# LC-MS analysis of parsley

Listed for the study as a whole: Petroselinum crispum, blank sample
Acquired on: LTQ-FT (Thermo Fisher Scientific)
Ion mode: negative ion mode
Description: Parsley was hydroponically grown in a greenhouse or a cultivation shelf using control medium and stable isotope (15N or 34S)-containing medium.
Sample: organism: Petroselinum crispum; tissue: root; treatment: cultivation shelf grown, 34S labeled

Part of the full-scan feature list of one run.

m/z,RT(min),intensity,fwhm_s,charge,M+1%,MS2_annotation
991.274,45.78,6.4e5,20,1,46,
579.209,45.78,1.7e5,16,1,25,
429.140,45.82,7.7e4,18,-,-,
611.198,45.87,8.6e4,14,1,35,
1021.285,45.98,1.0e5,22,1,55,
1157.303,46.12,2.4e5,17,1,57,
1203.308,46.12,2.0e5,15,1,58,
639.156,46.15,3.6e6,17,1,26,
1233.315,46.15,1.4e6,13,1,58,
593.151,46.15,9.7e5,17,1,25,
703.282,46.15,3.5e5,15,1,31,
1187.313,46.15,2.9e5,13,1,54,
656.147,46.19,1.2e5,19,1,26,
921.194,46.54,8.3e4,16,1,43,
687.228,46.58,4.2e6,16,1,31,
639.156,46.58,2.7e6,20,1,25,
1281.389,46.58,7.2e5,13,1,63,
656.147,46.58,1.2e5,20,1,31,
1375.472,46.58,8.6e4,13,1,70,
593.151,46.62,2.1e6,20,1,25,
1187.313,46.62,7.5e5,16,1,58,
1233.318,46.62,7.1e5,14,1,57,
1073.374,46.65,1.4e5,14,1,55,
479.214,46.71,2.3e5,13,1,23,
613.214,46.71,1.9e5,21,1,28,
595.167,46.74,9.8e4,13,1,30,
789.225,46.77,2.1e5,23,1,40,
563.177,46.80,1.2e5,13,1,33,
1243.304,46.83,2.0e5,15,1,59,
649.140,47.00,9.5e6,19,1,29,
605.151,47.00,1.6e6,17,1,27,
1299.291,47.00,1.3e6,13,1,64,
974.217,47.00,1.8e5,13,2,99,
1299.794,47.00,1.1e5,13,1,38,
541.156,47.04,9.1e5,15,1,22,
1191.309,47.04,3.0e5,13,1,52,
593.188,47.12,8.4e4,13,1,27,
617.224,47.15,1.2e5,16,1,28,
847.268,47.34,8.3e4,13,1,55,
687.229,47.37,5.3e5,20,1,33,
431.098,47.41,2.3e6,14,1,18,
863.204,47.41,8.1e5,11,1,41,
727.224,47.41,1.7e5,14,1,41,
1159.332,47.41,1.2e5,12,1,68,
647.151,47.41,1.0e5,11,2,69,
773.229,47.45,7.4e5,14,1,37,
735.214,47.48,4.8e5,12,1,31,
898.364,47.51,8.6e4,12,1,41,
1081.248,47.54,2.4e5,24,1,57,
955.325,47.54,2.0e5,16,1,51,
467.214,47.57,4.1e5,14,1,17,
679.152,47.57,1.0e5,14,1,28,
865.195,47.57,9.7e4,12,2,100,
813.309,47.60,1.5e5,15,1,45,
1117.364,47.64,2.6e5,13,1,53,
651.155,47.68,3.0e6,18,1,25,
649.642,47.68,7.7e5,11,-,-,
645.093,47.68,4.1e5,18,1,25,
741.204,47.71,1.0e5,14,1,36,
605.151,47.75,3.5e6,45,1,27,
1115.290,47.84,8.1e4,14,1,42,
649.140,47.88,1.6e7,38,1,25,
976.223,47.88,2.8e5,35,1,11,
974.716,47.92,3.2e6,35,1,23,
962.257,47.92,9.4e4,40,-,-,
843.106,47.95,1.1e5,40,-,-,
562.076,47.95,9.5e4,40,-,-,
750.211,47.95,8.4e4,40,-,-,
562.955,47.95,7.8e4,42,-,-,
1299.793,47.99,9.5e5,33,1,40,
519.215,47.99,1.0e5,42,1,29,
517.721,47.99,9.6e4,42,-,-,
964.836,47.99,9.6e4,42,-,-,
1299.289,48.02,4.0e6,29,1,72,
614.743,48.02,8.8e4,42,-,-,
974.214,48.08,3.5e6,35,1,55,
976.724,48.08,8.5e4,29,-,-,
651.156,48.23,1.1e6,30,-,-,
627.230,48.23,1.4e5,14,1,21,
527.084,48.35,1.0e5,13,1,26,
989.222,48.41,1.4e5,15,2,98,
1329.303,48.45,3.0e5,15,1,65,
681.157,48.52,2.0e5,12,-,-,
1004.228,48.52,8.2e4,14,2,107,
485.167,48.55,2.0e5,15,1,20,
923.299,48.55,8.5e4,19,1,53,
543.172,48.55,7.9e4,15,1,19,
681.166,48.70,3.0e5,10,1,26,
935.263,48.70,1.2e5,14,1,50,
1107.285,48.82,2.0e5,14,1,51,
383.135,48.82,1.1e5,18,1,22,
679.151,48.85,6.4e6,22,1,31,
635.162,48.85,6.5e5,38,1,26,
1359.314,48.85,6.3e5,20,1,65,
691.187,48.99,2.7e5,12,1,30,
677.283,49.02,1.1e5,12,1,41,
571.239,49.09,7.2e5,12,1,25,
731.092,49.13,1.2e6,21,1,25,
713.245,49.16,8.3e4,17,1,44,
1049.331,49.20,8.5e5,19,1,42,
1047.337,49.20,1.0e5,19,1,49,
647.161,49.36,4.3e5,19,1,25,
735.140,49.40,5.0e6,19,1,33,
627.157,49.58,1.5e5,18,1,28,
821.214,49.66,2.0e5,15,1,34,
875.314,49.66,7.9e4,15,1,34,
753.312,49.73,1.8e5,20,1,42,
911.299,49.84,1.5e5,17,1,43,
691.151,49.84,9.1e4,19,1,28,
673.249,49.88,5.1e5,15,1,35,
634.104,49.91,1.4e5,15,1,29,
653.172,49.95,5.3e5,13,1,25,
607.167,49.95,9.0e4,13,1,25,
1125.275,50.02,1.8e5,13,1,55,
1035.204,50.13,1.4e6,13,1,48,C48H43O26-
517.098,50.13,1.0e6,17,1,20,
473.109,50.13,6.9e5,17,1,20,
563.104,50.13,4.7e5,17,1,23,
269.046,50.13,2.3e5,17,1,14,
776.152,50.13,1.1e5,11,2,72,
1203.323,50.13,7.9e4,13,1,56,
685.214,50.20,3.1e5,15,1,29,
553.214,50.27,1.7e5,14,1,20,
503.083,50.34,1.2e5,31,1,25,
705.203,50.40,3.6e5,14,1,29,
761.229,50.40,1.2e5,14,1,35,
493.229,50.53,3.7e5,12,1,19,
473.109,50.60,3.8e5,18,-,-,
569.188,50.60,1.3e5,14,1,23,
481.229,50.64,9.1e4,14,1,20,
1015.274,50.71,1.0e5,12,1,52,
657.239,50.74,2.9e5,16,1,29,
497.166,50.74,2.9e5,14,1,20,
1021.263,50.74,1.2e5,33,1,52,
543.172,50.77,7.4e5,14,1,22,
560.162,50.77,1.2e5,16,1,22,
761.230,50.80,1.4e5,16,1,42,
549.162,50.80,8.5e4,16,1,29,
1167.395,50.84,1.2e5,12,1,58,
892.313,50.84,9.5e4,33,1,28,
613.250,50.87,8.0e4,16,1,27,
715.224,50.91,2.9e5,15,1,35,
1339.449,50.91,1.1e5,13,1,73,
875.314,50.98,5.3e5,13,1,38,
891.309,51.02,1.9e5,31,-,-,
937.312,51.05,1.3e6,37,1,45,
473.109,51.15,8.6e4,17,1,23,
669.218,51.22,4.8e6,19,1,33,
1127.363,51.22,2.6e5,12,1,62,
1111.368,51.22,1.6e5,14,1,56,
1339.449,51.22,1.4e5,10,1,76,
899.284,51.22,9.0e4,12,1,44,
413.145,51.26,2.9e5,17,1,19,
905.288,51.29,2.6e5,15,1,47,
493.229,51.59,7.8e4,15,1,23,
683.198,51.66,8.2e4,17,1,37,
543.172,51.77,3.2e5,16,1,22,
717.203,51.77,2.2e5,13,1,31,
651.156,51.77,1.7e5,13,1,25,
605.151,51.77,1.1e5,16,1,25,
599.051,51.89,8.4e4,22,1,29,
873.298,51.93,1.1e5,56,1,39,
579.229,51.96,3.4e5,13,1,26,
685.213,51.99,1.0e5,16,1,33,
719.218,52.03,5.3e5,16,1,32,
557.130,52.11,9.1e4,22,1,24,
693.166,52.15,4.3e5,14,1,28,
539.088,52.15,8.6e4,27,1,20,
875.313,52.22,2.1e5,16,1,38,
725.244,52.26,1.0e5,14,1,31,
413.145,52.34,7.8e4,17,1,20,
791.204,52.42,9.5e4,17,1,38,
715.187,52.62,9.1e4,14,1,35,
725.244,52.70,1.8e5,16,1,36,
695.234,52.77,1.5e5,14,1,38,
695.234,53.18,1.4e5,16,1,34,
583.166,53.26,2.6e5,16,1,23,
742.265,53.33,4.4e5,14,1,31,
837.261,53.33,1.3e5,17,1,45,
889.292,53.45,7.9e4,22,1,45,
1163.547,53.84,2.7e6,13,1,59,
1117.541,53.88,3.8e6,13,1,71,
1118.045,53.88,1.7e6,11,2,155,
1120.555,53.88,1.7e5,13,1,16,
805.220,53.99,1.1e5,16,1,42,
743.219,54.11,1.1e5,15,1,35,
579.119,54.57,7.8e4,20,1,23,
667.203,54.86,1.0e5,17,1,32,
873.298,54.86,9.5e4,34,1,34,
566.234,54.98,2.7e5,15,1,24,
742.265,55.18,1.8e5,12,1,32,
745.234,55.26,2.1e5,15,1,32,
919.303,55.60,1.3e5,23,1,48,
800.282,56.10,1.1e5,20,1,37,
1087.534,56.18,3.3e5,15,1,61,
1133.538,56.18,2.3e5,15,1,54,
800.280,56.64,7.7e5,14,1,35,
798.286,56.64,1.0e5,14,1,32,
955.489,56.76,6.4e5,14,1,48,
1001.494,56.76,2.0e5,14,1,51,
831.234,57.03,8.7e4,15,1,41,
417.175,57.03,8.1e4,20,1,20,
726.270,57.24,1.7e5,13,1,29,
800.280,57.69,1.9e6,14,1,34,
798.285,57.69,2.2e5,14,1,35,
740.249,58.09,4.4e5,22,1,29,
774.292,58.45,8.1e4,16,1,37,
743.259,58.53,3.9e5,17,1,28,
566.234,58.53,9.9e4,14,1,25,
800.280,58.61,2.9e5,17,1,33,
466.245,59.15,1.4e5,15,1,23,
766.312,59.23,1.0e6,12,1,32,
582.229,59.53,1.5e5,42,1,29,
784.286,59.95,1.4e5,15,1,29,
800.281,60.20,9.5e4,17,1,34,
434.218,60.28,1.6e5,15,1,22,
582.229,60.32,1.3e5,19,1,27,
564.218,60.36,9.5e4,17,1,27,
637.271,60.40,9.8e4,15,1,25,
568.250,60.53,1.4e5,15,1,26,
800.281,61.04,8.9e4,18,1,33,
728.286,61.58,1.8e5,17,1,31,
638.255,61.66,3.8e5,14,1,26,
451.245,61.66,2.6e5,14,1,20,
784.286,61.78,9.8e4,14,1,31,
670.281,61.78,8.2e4,14,1,30,
800.282,62.06,4.3e5,14,1,32,
1133.430,62.17,1.3e5,18,1,54,
1133.475,62.21,8.2e6,18,1,63,
1133.982,62.21,2.3e5,16,1,27,
566.234,62.24,1.7e7,22,1,24,
564.239,62.24,9.2e5,24,1,25,
1416.106,62.24,1.9e5,11,2,145,
1132.985,62.24,8.4e4,16,-,-,
1131.483,62.28,1.1e6,18,1,63,
308.072,62.32,5.1e5,24,1,10,
784.288,62.38,2.4e5,13,1,32,
784.285,63.19,4.4e5,14,1,29,
509.213,63.27,1.3e5,14,1,23,
727.264,63.56,1.2e5,18,1,30,
566.234,63.77,2.7e5,15,1,26,
784.285,64.41,2.4e5,15,1,31,
727.265,64.58,1.1e5,14,1,30,
1001.494,64.77,2.5e6,16,1,52,
1336.672,64.77,8.4e4,14,1,72,
955.488,64.81,1.4e6,16,1,47,
955.992,64.81,1.5e5,12,1,19,
568.250,65.19,1.2e5,15,1,25,
596.244,65.27,1.1e5,20,1,28,
750.317,66.16,7.7e5,15,1,30,
859.281,66.20,1.4e5,15,1,46,
634.295,67.49,7.1e5,15,1,27,
564.218,67.70,1.9e5,20,1,25,
575.224,67.96,1.9e5,18,1,24,
925.480,68.21,1.4e5,20,1,48,
688.203,68.25,8.3e4,20,1,36,
625.207,68.29,4.1e5,17,1,34,
671.213,68.29,1.5e5,17,1,35,
550.239,68.92,1.9e5,15,1,25,
622.260,69.26,2.9e5,15,1,29,
552.255,69.48,1.6e5,15,1,26,
712.291,69.52,1.3e5,20,1,30,
634.296,69.86,1.0e6,15,1,27,
793.438,69.86,1.6e5,17,1,42,
839.443,69.86,1.3e5,15,1,41,
1101.486,70.22,1.2e7,14,1,62,
1099.493,70.22,1.7e6,14,1,61,
550.239,70.26,1.4e7,22,1,28,
548.244,70.26,9.0e5,22,1,25,
1101.444,70.26,4.9e5,16,1,21,
308.073,70.29,3.8e5,25,1,10,
1113.453,70.29,1.6e5,16,1,52,
562.204,70.40,1.2e5,25,1,31,
648.312,70.59,1.5e5,17,1,29,
669.197,71.10,1.1e5,18,1,39,
623.192,71.10,7.9e4,18,1,34,
387.229,71.47,2.9e5,17,1,19,
775.464,71.47,1.3e5,12,1,44,
493.218,71.60,9.4e4,15,1,25,
721.363,71.64,4.8e5,18,1,30,
405.239,72.66,1.1e5,18,1,21,
252.075,72.95,1.6e5,10,-,-,
251.071,73.11,2.2e6,15,1,12,
503.150,73.14,9.9e5,22,1,32,
251.071,73.24,1.8e6,11,-,-,
401.208,73.31,1.8e5,18,1,21,
983.313,74.52,1.3e5,18,1,57,
403.224,74.82,8.3e4,20,1,20,
937.307,74.94,1.1e5,20,1,55,
528.208,75.06,2.6e5,22,1,22,
511.218,75.06,1.8e5,22,1,21,
501.190,75.06,1.4e5,24,1,23,
433.187,75.06,1.2e5,22,1,21,
727.238,75.45,2.4e6,16,1,42,
937.308,75.69,2.6e5,14,1,55,
723.380,75.85,3.2e6,17,1,36,
677.375,75.85,2.3e5,17,1,35,
1111.572,75.93,1.7e5,17,1,60,
496.182,76.09,4.5e5,29,1,21,
867.380,76.13,4.5e6,15,1,49,
479.192,76.13,1.1e6,22,1,23,
433.187,76.13,3.3e5,17,-,-,
609.219,76.13,2.2e5,13,1,28,
469.164,76.13,1.7e5,32,1,22,
903.358,76.13,9.1e4,20,1,46,
937.307,76.23,3.0e5,15,1,54,
713.259,76.34,6.9e5,16,1,37,
723.379,77.36,2.3e5,18,1,30,
625.207,78.14,1.4e6,17,1,34,
671.212,78.14,3.3e5,17,1,36,
1251.427,78.14,7.8e4,15,1,72,
496.182,78.22,7.8e4,21,1,25,
403.224,78.30,9.6e4,21,1,21,
935.292,78.45,1.1e5,18,1,55,
476.278,78.53,1.8e6,21,1,20,
953.562,78.53,3.1e5,16,1,46,
878.494,78.71,8.6e4,13,1,42,
401.208,78.83,4.5e5,16,1,18,
699.379,79.04,4.2e5,18,1,29,
1058.443,79.48,2.8e5,19,1,54,
476.278,79.92,6.0e5,23,1,19,
559.312,80.53,1.5e5,19,1,27,
699.379,80.84,1.3e5,19,1,27,
725.395,81.37,1.5e5,19,1,34,
937.305,82.22,3.9e5,18,1,54,
564.330,82.92,3.0e6,34,1,26,
1083.664,82.92,3.5e5,23,1,57,
504.310,82.99,7.7e4,34,1,25,
824.396,83.06,1.8e5,19,1,41,
937.307,83.27,1.7e5,18,1,55,
520.267,84.09,3.6e5,30,1,23,
452.278,84.30,3.9e5,25,1,19,
564.330,84.75,9.7e5,31,1,24,
387.229,85.26,3.4e5,20,1,19,
561.327,85.61,4.0e5,21,1,27,
478.294,86.76,1.7e5,24,1,21,
1042.449,86.81,3.0e5,26,1,53,
485.195,87.12,9.3e4,20,1,21,
453.169,87.66,2.1e5,38,1,22,
835.390,87.70,4.7e6,19,1,51,
463.197,87.70,3.4e5,24,1,23,
417.192,87.70,3.1e5,24,-,-,
480.188,87.70,2.0e5,26,1,21,
593.225,87.70,1.5e5,19,1,29,
871.368,87.70,1.0e5,29,1,46,
453.168,89.69,9.5e4,24,1,20,
788.401,89.78,1.3e5,18,1,46,
808.401,91.71,1.2e5,18,1,40,
540.330,93.65,3.4e5,69,1,23,
566.346,94.27,1.7e5,66,1,25,C27H53NO9P-
453.271,99.18,9.5e4,28,1,17,
544.966,100.71,3.1e5,34,1,9,
480.970,100.78,8.2e4,34,1,11,
473.291,100.82,1.0e5,12,1,26,
453.271,102.62,1.7e5,182,1,18,
443.242,103.12,8.4e4,168,1,17,
633.400,104.33,2.7e5,16,1,35,
577.375,104.37,7.9e4,13,1,28,
